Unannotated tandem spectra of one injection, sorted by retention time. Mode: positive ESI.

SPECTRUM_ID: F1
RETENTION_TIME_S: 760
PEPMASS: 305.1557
peak 231.082 6
peak 301.853 4
peak 303.140 9
peak 305.158 100

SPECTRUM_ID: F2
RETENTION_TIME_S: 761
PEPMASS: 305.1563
peak 113.057 5
peak 303.141 13
peak 303.193 4
peak 305.158 100

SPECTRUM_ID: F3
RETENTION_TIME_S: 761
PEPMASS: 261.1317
peak 155.018 93
peak 259.109 100

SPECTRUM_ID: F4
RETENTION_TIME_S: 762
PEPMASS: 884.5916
peak 89.056 11
peak 121.062 5
peak 133.085 20
peak 135.091 6
peak 147.076 10
peak 151.068 5
peak 177.113 10
peak 193.121 5
peak 233.186 18
peak 259.206 5
peak 277.219 14
peak 279.063 6
peak 317.886 5
peak 354.226 6
peak 479.241 5
peak 579.375 7
peak 581.396 5
peak 667.407 6
peak 669.459 6
peak 713.441 60
peak 714.451 14
peak 715.442 12
peak 758.477 7
peak 801.489 7
peak 816.690 5
peak 845.559 6
peak 867.561 15
peak 884.599 100

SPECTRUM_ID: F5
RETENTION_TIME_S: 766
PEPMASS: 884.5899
peak 87.037 18
peak 88.901 7
peak 89.056 18
peak 90.058 20
peak 109.097 7
peak 121.061 8
peak 131.065 6
peak 133.084 26
peak 149.097 7
peak 201.075 6
peak 209.117 8
peak 217.164 6
peak 233.194 23
peak 235.135 11
peak 240.149 6
peak 243.146 6
peak 259.206 10
peak 277.069 6
peak 277.216 10
peak 435.236 8
peak 464.696 6
peak 625.391 7
peak 713.445 100
peak 713.513 8
peak 714.444 28
peak 715.444 14
peak 867.561 16
peak 884.585 100

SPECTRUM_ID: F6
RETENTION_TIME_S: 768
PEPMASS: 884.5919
peak 89.054 15
peak 121.064 9
peak 123.078 7
peak 131.065 7
peak 133.082 38
peak 147.076 12
peak 165.090 8
peak 202.082 6
peak 209.109 9
peak 233.191 15
peak 234.191 7
peak 277.209 13
peak 278.204 7
peak 353.273 6
peak 359.208 9
peak 412.768 6
peak 455.018 6
peak 463.256 7
peak 664.278 6
peak 713.444 71
peak 714.410 8
peak 714.450 29
peak 715.237 7
peak 715.469 16
peak 757.463 7
peak 867.569 9
peak 880.598 7
peak 884.604 100

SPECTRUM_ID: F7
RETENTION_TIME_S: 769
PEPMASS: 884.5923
peak 87.040 9
peak 89.058 12
peak 121.063 13
peak 133.081 22
peak 147.076 10
peak 149.092 6
peak 159.119 10
peak 177.111 10
peak 211.130 6
peak 221.136 6
peak 233.191 36
peak 243.135 16
peak 247.078 7
peak 273.131 7
peak 277.217 23
peak 278.207 6
peak 375.215 7
peak 463.249 6
peak 572.381 7
peak 589.296 6
peak 669.426 7
peak 713.445 82
peak 713.505 16
peak 714.453 33
peak 716.464 7
peak 757.470 6
peak 867.607 8
peak 884.597 100

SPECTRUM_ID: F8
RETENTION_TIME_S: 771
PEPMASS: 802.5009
peak 133.080 2
peak 155.070 3
peak 171.054 2
peak 211.133 2
peak 225.118 2
peak 229.120 2
peak 232.089 2
peak 271.155 2
peak 337.186 2
peak 360.207 2
peak 375.189 2
peak 391.187 2
peak 391.225 2
peak 463.266 3
peak 464.262 4
peak 479.251 4
peak 480.269 2
peak 551.305 7
peak 567.310 4
peak 595.320 2
peak 648.936 2
peak 669.401 2
peak 689.362 4
peak 713.436 3
peak 729.382 6
peak 798.547 10
peak 799.544 3
peak 802.502 100

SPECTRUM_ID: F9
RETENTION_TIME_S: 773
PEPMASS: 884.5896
peak 87.039 6
peak 89.055 15
peak 117.066 7
peak 121.061 6
peak 133.081 13
peak 147.067 8
peak 148.081 6
peak 159.110 8
peak 163.072 6
peak 177.112 7
peak 209.115 10
peak 219.115 6
peak 233.190 31
peak 265.163 6
peak 276.944 6
peak 277.215 17
peak 287.139 6
peak 419.232 12
peak 463.231 6
peak 480.833 9
peak 595.282 6
peak 669.417 6
peak 713.448 62
peak 714.443 36
peak 715.453 9
peak 757.432 9
peak 868.584 8
peak 884.602 100

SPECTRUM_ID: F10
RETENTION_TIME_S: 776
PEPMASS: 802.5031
peak 133.081 2
peak 156.078 2
peak 164.129 2
peak 171.061 2
peak 173.072 3
peak 175.130 2
peak 199.098 2
peak 200.096 3
peak 273.183 2
peak 277.217 4
peak 284.816 3
peak 364.173 2
peak 375.205 3
peak 419.233 3
peak 463.311 2
peak 535.148 2
peak 551.300 4
peak 567.301 4
peak 669.410 2
peak 689.372 3
peak 729.414 3
peak 730.405 3
peak 781.528 3
peak 798.543 13
peak 799.548 3
peak 800.591 3
peak 800.943 2
peak 802.503 100

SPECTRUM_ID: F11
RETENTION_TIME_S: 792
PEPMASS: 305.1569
peak 113.057 19
peak 262.830 4
peak 303.141 6
peak 305.156 100

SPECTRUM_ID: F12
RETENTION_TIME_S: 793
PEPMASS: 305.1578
peak 231.093 9
peak 303.144 17
peak 305.157 100

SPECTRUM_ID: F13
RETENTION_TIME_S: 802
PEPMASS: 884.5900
peak 87.039 12
peak 89.057 27
peak 115.070 8
peak 121.048 9
peak 131.067 10
peak 150.068 7
peak 177.112 17
peak 193.118 8
peak 233.189 29
peak 246.114 9
peak 415.311 9
peak 427.252 8
peak 581.372 11
peak 601.322 8
peak 626.388 8
peak 626.431 9
peak 641.356 9
peak 661.423 10
peak 713.446 100
peak 714.391 18
peak 714.454 44
peak 714.510 9
peak 715.455 24
peak 757.475 23
peak 758.490 8
peak 835.364 8
peak 868.565 9
peak 884.598 87

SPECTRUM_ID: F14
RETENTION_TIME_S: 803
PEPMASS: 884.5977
peak 89.056 17
peak 95.047 8
peak 113.038 7
peak 115.072 8
peak 121.062 9
peak 133.084 27
peak 163.106 12
peak 175.134 7
peak 177.125 6
peak 233.189 29
peak 277.219 26
peak 278.216 14
peak 359.135 7
peak 480.244 7
peak 567.298 7
peak 595.293 9
peak 611.346 8
peak 669.708 8
peak 670.425 8
peak 671.446 6
peak 713.364 7
peak 713.444 86
peak 714.402 9
peak 714.448 62
peak 715.470 24
peak 757.479 9
peak 758.466 12
peak 884.600 100

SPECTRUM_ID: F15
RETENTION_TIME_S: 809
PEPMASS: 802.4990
peak 131.103 2
peak 151.100 2
peak 155.059 2
peak 171.066 3
peak 178.129 3
peak 185.079 3
peak 199.094 3
peak 232.092 2
peak 243.120 5
peak 257.129 2
peak 258.173 3
peak 271.153 3
peak 322.252 2
peak 375.202 4
peak 419.233 3
peak 435.224 4
peak 463.246 5
peak 479.245 3
peak 551.302 3
peak 567.301 2
peak 568.296 3
peak 669.412 8
peak 670.434 4
peak 713.472 2
peak 729.409 4
peak 798.545 7
peak 799.552 3
peak 802.503 100

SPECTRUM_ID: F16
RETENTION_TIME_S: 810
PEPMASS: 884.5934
peak 89.054 6
peak 131.070 4
peak 133.083 20
peak 158.966 6
peak 202.082 5
peak 233.196 15
peak 234.193 7
peak 254.125 7
peak 259.115 5
peak 270.255 5
peak 291.225 4
peak 388.842 4
peak 397.246 5
peak 405.123 6
peak 478.806 4
peak 501.305 5
peak 582.380 4
peak 591.887 4
peak 626.375 4
peak 681.677 5
peak 713.442 68
peak 714.438 17
peak 715.479 8
peak 757.480 6
peak 867.565 9
peak 868.583 7
peak 880.607 5
peak 884.593 100

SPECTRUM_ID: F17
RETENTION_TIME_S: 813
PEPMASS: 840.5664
peak 87.036 5
peak 89.055 17
peak 117.086 5
peak 121.062 15
peak 131.069 8
peak 133.082 17
peak 134.086 11
peak 135.060 5
peak 147.078 7
peak 149.093 8
peak 177.110 6
peak 177.128 5
peak 221.137 5
peak 233.188 13
peak 276.248 5
peak 277.220 17
peak 278.216 8
peak 321.247 7
peak 347.162 5
peak 581.359 8
peak 669.294 5
peak 669.415 46
peak 670.423 11
peak 713.457 8
peak 757.476 10
peak 774.448 5
peak 823.545 12
peak 840.576 100

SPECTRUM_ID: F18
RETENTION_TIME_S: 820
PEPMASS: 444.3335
peak 89.056 9
peak 119.043 3
peak 121.062 23
peak 133.082 11
peak 147.082 4
peak 165.090 15
peak 177.113 6
peak 209.117 8
peak 227.132 5
peak 233.192 11
peak 277.219 13
peak 315.181 67
peak 316.182 8
peak 427.308 100
peak 428.311 16
peak 429.319 4
peak 444.336 53

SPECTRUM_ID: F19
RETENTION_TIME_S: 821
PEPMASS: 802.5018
peak 87.039 2
peak 133.080 2
peak 199.092 5
peak 214.980 2
peak 218.078 2
peak 234.178 3
peak 243.124 3
peak 246.111 3
peak 271.140 2
peak 287.157 2
peak 303.141 2
peak 331.168 3
peak 463.249 5
peak 501.202 2
peak 507.265 3
peak 523.270 2
peak 525.861 2
peak 551.302 3
peak 567.293 2
peak 581.354 2
peak 669.450 4
peak 670.417 4
peak 671.443 2
peak 729.402 4
peak 798.559 6
peak 799.505 4
peak 799.567 4
peak 802.503 100

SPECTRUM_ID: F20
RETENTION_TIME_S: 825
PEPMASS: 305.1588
peak 113.059 5
peak 212.227 5
peak 216.080 6
peak 237.032 4
peak 303.141 15
peak 305.159 100

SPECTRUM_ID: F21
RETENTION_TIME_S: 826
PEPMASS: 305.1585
peak 80.943 10
peak 177.021 5
peak 212.237 3
peak 303.145 17
peak 305.157 100

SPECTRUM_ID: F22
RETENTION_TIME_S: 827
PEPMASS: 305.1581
peak 128.951 5
peak 175.033 5
peak 212.234 5
peak 238.908 4
peak 303.135 5
peak 305.157 100

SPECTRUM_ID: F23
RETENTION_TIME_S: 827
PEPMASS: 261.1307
peak 90.971 7
peak 137.087 11
peak 261.131 100

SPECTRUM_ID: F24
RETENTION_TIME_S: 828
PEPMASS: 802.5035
peak 99.081 2
peak 169.079 3
peak 171.058 2
peak 215.093 3
peak 233.183 4
peak 234.196 3
peak 243.119 4
peak 271.152 4
peak 277.221 2
peak 287.144 4
peak 306.128 2
peak 331.183 2
peak 375.197 7
peak 391.195 3
peak 419.224 3
peak 435.222 2
peak 479.239 3
peak 537.342 2
peak 551.278 4
peak 669.428 9
peak 670.426 2
peak 729.406 4
peak 743.415 3
peak 794.252 2
peak 798.553 7
peak 799.508 2
peak 799.557 2
peak 802.504 100

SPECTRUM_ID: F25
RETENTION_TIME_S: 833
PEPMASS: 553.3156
peak 87.974 2
peak 89.049 2
peak 146.911 4
peak 210.119 4
peak 214.970 5
peak 232.107 3
peak 251.161 2
peak 284.807 4
peak 289.176 2
peak 295.087 3
peak 314.029 3
peak 315.300 4
peak 319.137 2
peak 342.777 4
peak 347.027 4
peak 362.237 2
peak 418.986 3
peak 421.232 2
peak 472.250 3
peak 481.268 2
peak 487.273 2
peak 494.323 6
peak 550.359 3
peak 550.635 11
peak 551.318 21
peak 551.553 3
peak 551.630 5
peak 553.318 100

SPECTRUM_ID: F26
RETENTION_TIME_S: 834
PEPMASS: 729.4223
peak 157.083 2
peak 177.045 2
peak 199.096 2
peak 217.117 3
peak 230.972 2
peak 254.983 2
peak 271.154 3
peak 283.273 3
peak 301.125 2
peak 320.941 3
peak 333.027 2
peak 366.763 2
peak 368.964 3
peak 443.963 2
peak 465.236 3
peak 476.331 2
peak 491.831 2
peak 540.808 3
peak 581.822 2
peak 598.430 2
peak 655.303 2
peak 658.914 2
peak 669.421 10
peak 670.417 2
peak 671.426 3
peak 727.356 5
peak 727.422 17
peak 729.425 100

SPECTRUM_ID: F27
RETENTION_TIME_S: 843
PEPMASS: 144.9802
peak 121.962 100
peak 123.962 14
peak 131.959 23
peak 144.982 36

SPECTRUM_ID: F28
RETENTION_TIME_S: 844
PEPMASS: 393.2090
peak 90.969 15
peak 158.964 11
peak 216.001 3
peak 226.954 8
peak 265.983 3
peak 265.999 4
peak 390.745 5
peak 391.163 7
peak 393.214 100

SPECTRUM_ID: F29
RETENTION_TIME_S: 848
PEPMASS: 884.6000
peak 89.055 21
peak 132.987 7
peak 133.085 29
peak 161.097 8
peak 217.108 7
peak 228.928 9
peak 233.191 18
peak 245.100 7
peak 277.218 31
peak 277.955 7
peak 300.135 8
peak 311.299 8
peak 546.011 8
peak 581.374 10
peak 586.877 8
peak 590.772 7
peak 603.568 7
peak 655.348 8
peak 713.443 69
peak 714.452 21
peak 729.411 8
peak 757.459 14
peak 801.490 15
peak 802.499 7
peak 818.480 10
peak 867.573 20
peak 873.646 8
peak 884.594 100

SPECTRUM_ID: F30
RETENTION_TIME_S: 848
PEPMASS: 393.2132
peak 90.983 5
peak 158.962 3
peak 202.011 3
peak 226.949 17
peak 241.117 4
peak 255.959 2
peak 319.133 4
peak 350.183 5
peak 391.160 3
peak 391.202 10
peak 393.212 100

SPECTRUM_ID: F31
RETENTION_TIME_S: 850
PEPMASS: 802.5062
peak 133.085 3
peak 139.105 2
peak 171.062 3
peak 183.095 3
peak 188.066 2
peak 199.094 2
peak 209.072 2
peak 218.075 2
peak 260.116 2
peak 271.153 3
peak 287.148 7
peak 315.183 2
peak 359.227 2
peak 391.152 2
peak 418.800 2
peak 435.211 2
peak 463.245 4
peak 479.249 3
peak 523.297 2
peak 543.828 2
peak 551.293 5
peak 669.422 6
peak 708.503 2
peak 729.405 6
peak 798.548 6
peak 798.974 3
peak 799.535 3
peak 802.505 100

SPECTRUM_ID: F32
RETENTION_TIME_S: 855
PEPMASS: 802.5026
peak 155.070 2
peak 199.138 2
peak 215.095 3
peak 218.090 2
peak 233.185 3
peak 287.137 2
peak 303.152 3
peak 311.297 4
peak 315.193 2
peak 375.199 5
peak 419.239 2
peak 479.229 2
peak 522.324 2
peak 523.277 2
peak 537.335 2
peak 551.306 5
peak 567.302 2
peak 669.419 4
peak 669.441 4
peak 670.424 3
peak 729.406 2
peak 730.406 3
peak 781.526 2
peak 798.560 11
peak 799.494 2
peak 799.545 4
peak 800.904 2
peak 802.507 100

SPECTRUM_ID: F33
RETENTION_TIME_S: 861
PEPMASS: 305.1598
peak 136.972 4
peak 302.823 4
peak 303.161 3
peak 305.158 100

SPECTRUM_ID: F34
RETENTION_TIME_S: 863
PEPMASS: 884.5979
peak 89.055 41
peak 121.057 19
peak 133.080 11
peak 147.079 8
peak 163.111 7
peak 165.086 12
peak 177.112 12
peak 189.157 7
peak 233.191 9
peak 239.141 7
peak 277.219 15
peak 371.235 9
peak 404.994 6
peak 406.234 7
peak 545.013 8
peak 647.442 6
peak 669.414 11
peak 713.447 38
peak 714.435 7
peak 757.472 12
peak 758.455 8
peak 795.553 8
peak 801.507 7
peak 802.521 9
peak 867.582 12
peak 868.577 10
peak 881.410 7
peak 884.598 100

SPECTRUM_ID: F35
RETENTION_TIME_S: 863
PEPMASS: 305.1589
peak 103.943 1
peak 186.995 1
peak 188.105 2
peak 212.236 2
peak 236.977 2
peak 237.961 2
peak 303.137 3
peak 305.158 100

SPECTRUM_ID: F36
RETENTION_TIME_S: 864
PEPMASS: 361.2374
peak 87.037 1
peak 90.972 6
peak 91.973 1
peak 95.083 1
peak 133.084 1
peak 158.940 1
peak 158.962 4
peak 166.217 1
peak 167.097 1
peak 190.899 2
peak 216.917 1
peak 222.954 1
peak 226.953 12
peak 242.848 1
peak 249.112 1
peak 253.150 1
peak 268.297 1
peak 268.970 1
peak 277.081 1
peak 293.052 2
peak 294.937 1
peak 320.859 1
peak 350.181 1
peak 359.228 3
peak 361.238 100

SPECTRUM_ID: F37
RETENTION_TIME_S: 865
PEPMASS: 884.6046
peak 89.056 34
peak 119.083 15
peak 133.079 25
peak 147.074 9
peak 177.116 11
peak 207.141 8
peak 216.922 9
peak 226.950 13
peak 233.191 18
peak 234.203 11
peak 253.153 8
peak 277.217 26
peak 278.219 11
peak 319.222 8
peak 359.209 10
peak 376.216 12
peak 412.905 9
peak 713.465 47
peak 714.446 26
peak 715.518 9
peak 724.654 9
peak 757.461 20
peak 758.475 15
peak 801.499 9
peak 867.548 10
peak 867.609 10
peak 882.585 9
peak 884.601 100

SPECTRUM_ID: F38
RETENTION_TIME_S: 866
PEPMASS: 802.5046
peak 90.065 2
peak 157.072 2
peak 163.001 2
peak 184.890 3
peak 191.031 2
peak 199.092 6
peak 216.100 2
peak 287.146 4
peak 301.163 5
peak 311.299 9
peak 312.298 3
peak 375.205 2
peak 434.218 2
peak 463.244 2
peak 507.282 3
peak 523.276 2
peak 551.310 2
peak 567.305 3
peak 669.419 5
peak 670.424 6
peak 671.223 2
peak 729.405 4
peak 730.414 4
peak 798.533 6
peak 798.669 2
peak 799.561 3
peak 800.490 2
peak 802.506 100

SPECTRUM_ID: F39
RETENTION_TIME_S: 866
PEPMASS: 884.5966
peak 89.056 26
peak 117.094 9
peak 133.085 29
peak 159.114 8
peak 163.108 11
peak 165.090 11
peak 173.050 7
peak 175.099 7
peak 177.117 17
peak 226.949 8
peak 233.194 9
peak 235.200 9
peak 246.114 9
peak 259.211 13
peak 277.219 12
peak 287.143 9
peak 312.306 7
peak 316.172 9
peak 375.206 8
peak 551.316 7
peak 625.386 8
peak 713.455 36
peak 714.398 8
peak 757.477 12
peak 757.531 8
peak 758.461 11
peak 867.566 13
peak 884.598 100

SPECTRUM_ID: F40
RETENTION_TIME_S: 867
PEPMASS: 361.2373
peak 90.976 8
peak 158.963 11
peak 226.951 30
peak 318.150 3
peak 357.844 2
peak 361.238 100

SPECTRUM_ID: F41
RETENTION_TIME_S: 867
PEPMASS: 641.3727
peak 113.131 1
peak 147.079 1
peak 158.968 1
peak 175.127 1
peak 181.085 1
peak 184.885 1
peak 213.046 1
peak 226.956 1
peak 236.893 1
peak 271.123 1
peak 291.050 1
peak 362.244 1
peak 363.170 1
peak 369.211 1
peak 508.803 1
peak 553.201 1
peak 576.407 1
peak 576.908 1
peak 578.433 1
peak 581.372 1
peak 620.421 1
peak 625.403 1
peak 635.373 1
peak 635.872 1
peak 638.402 1
peak 638.541 1
peak 639.376 7
peak 641.370 100

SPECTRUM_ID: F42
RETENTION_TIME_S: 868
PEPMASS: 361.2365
peak 80.947 7
peak 90.977 11
peak 94.946 9
peak 121.063 9
peak 147.074 6
peak 158.966 7
peak 210.119 8
peak 226.906 3
peak 226.951 28
peak 294.948 7
peak 295.944 7
peak 358.933 3
peak 359.259 8
peak 361.239 100

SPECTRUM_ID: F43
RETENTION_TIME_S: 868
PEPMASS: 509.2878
peak 141.066 5
peak 144.033 11
peak 169.046 6
peak 247.029 8
peak 251.125 8
peak 259.105 7
peak 303.050 7
peak 307.261 6
peak 308.998 7
peak 321.243 10
peak 324.911 7
peak 346.801 7
peak 392.876 6
peak 406.208 9
peak 433.272 5
peak 465.067 4
peak 489.311 7
peak 497.800 6
peak 506.129 7
peak 507.291 60
peak 509.292 100

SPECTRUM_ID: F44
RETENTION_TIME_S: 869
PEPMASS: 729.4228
peak 87.037 1
peak 90.973 1
peak 117.084 1
peak 128.950 2
peak 141.118 2
peak 155.065 1
peak 158.961 2
peak 200.859 2
peak 216.919 2
peak 226.960 2
peak 231.001 1
peak 283.265 3
peak 322.889 1
peak 420.844 1
peak 468.548 1
peak 505.344 1
peak 524.913 1
peak 528.786 1
peak 554.888 1
peak 640.938 2
peak 657.834 2
peak 669.415 1
peak 698.423 1
peak 725.843 2
peak 726.956 2
peak 727.425 6
peak 727.595 1
peak 729.425 100

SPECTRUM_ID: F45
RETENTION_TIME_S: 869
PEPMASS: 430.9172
peak 87.040 8
peak 90.973 38
peak 133.061 9
peak 133.085 14
peak 167.095 8
peak 177.116 9
peak 178.118 8
peak 184.890 8
peak 203.046 11
peak 218.929 8
peak 222.138 8
peak 226.950 100
peak 233.172 8
peak 277.071 10
peak 293.069 11
peak 294.928 15
peak 308.955 10
peak 309.195 8
peak 326.209 10
peak 343.207 10
peak 361.224 16
peak 362.929 10
peak 395.211 10
peak 412.275 8
peak 415.249 27
peak 416.259 14
peak 428.222 10
peak 428.326 14

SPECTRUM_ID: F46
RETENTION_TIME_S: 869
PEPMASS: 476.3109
peak 89.057 80
peak 90.978 22
peak 121.062 38
peak 133.083 100
peak 166.085 34
peak 177.107 49
peak 199.130 24
peak 221.130 23
peak 233.190 42
peak 259.204 24
peak 276.141 27
peak 276.169 23
peak 294.942 23
peak 326.215 27
peak 347.173 23
peak 367.199 23
peak 408.204 44
peak 408.754 56
peak 409.256 41
peak 411.226 46
peak 411.757 26
peak 452.234 25
peak 459.281 42
peak 460.279 33
peak 465.321 36
peak 467.292 24
peak 467.793 51
peak 476.311 79

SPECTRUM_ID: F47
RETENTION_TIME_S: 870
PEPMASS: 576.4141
peak 87.039 1
peak 89.056 6
peak 121.062 2
peak 133.084 5
peak 147.078 1
peak 165.090 2
peak 175.098 1
peak 177.113 4
peak 209.115 1
peak 233.191 7
peak 234.196 1
peak 277.217 6
peak 278.223 2
peak 321.244 2
peak 447.259 3
peak 559.388 28
peak 560.391 7
peak 561.392 1
peak 576.415 100

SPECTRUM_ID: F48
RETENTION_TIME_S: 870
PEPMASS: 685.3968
peak 87.040 1
peak 115.076 1
peak 156.981 1
peak 157.119 1
peak 174.941 1
peak 226.948 2
peak 239.960 1
peak 253.044 1
peak 273.193 2
peak 277.212 2
peak 298.970 1
peak 306.213 1
peak 315.198 1
peak 351.215 2
peak 351.893 1
peak 368.955 1
peak 390.792 2
peak 398.262 1
peak 403.096 1
peak 525.351 1
peak 559.362 2
peak 559.398 1
peak 561.387 1
peak 581.378 1
peak 625.396 2
peak 678.498 1
peak 683.399 8
peak 685.398 100

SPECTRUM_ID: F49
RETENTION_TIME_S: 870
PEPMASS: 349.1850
peak 187.140 6
peak 279.080 5
peak 347.186 7
peak 349.188 100

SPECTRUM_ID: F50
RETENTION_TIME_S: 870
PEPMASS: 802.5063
peak 127.029 3
peak 185.911 2
peak 188.069 3
peak 233.186 2
peak 234.198 2
peak 243.117 4
peak 260.123 3
peak 271.154 2
peak 279.223 2
peak 287.145 5
peak 331.178 3
peak 348.174 2
peak 391.192 2
peak 430.919 3
peak 435.215 2
peak 479.219 2
peak 479.249 2
peak 498.911 2
peak 551.355 2
peak 567.296 3
peak 670.422 2
peak 710.883 2
peak 729.403 4
peak 730.399 3
peak 798.547 7
peak 799.510 2
peak 799.552 4
peak 802.505 100

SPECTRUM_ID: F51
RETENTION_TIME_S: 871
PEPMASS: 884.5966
peak 89.057 19
peak 90.973 6
peak 117.089 5
peak 121.102 4
peak 133.079 9
peak 175.098 6
peak 177.111 6
peak 185.032 4
peak 200.948 4
peak 226.880 6
peak 226.962 5
peak 233.192 18
peak 234.172 4
peak 260.943 4
peak 277.217 12
peak 293.055 4
peak 295.918 4
peak 302.869 4
peak 321.247 6
peak 419.214 4
peak 633.875 5
peak 713.444 5
peak 714.462 4
peak 757.474 5
peak 801.539 4
peak 802.509 7
peak 867.589 5
peak 884.599 100

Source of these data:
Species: Citrus sinensis
MS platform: maXis 4G
Run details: material: leaf; extract: ethanol (100%)
Study: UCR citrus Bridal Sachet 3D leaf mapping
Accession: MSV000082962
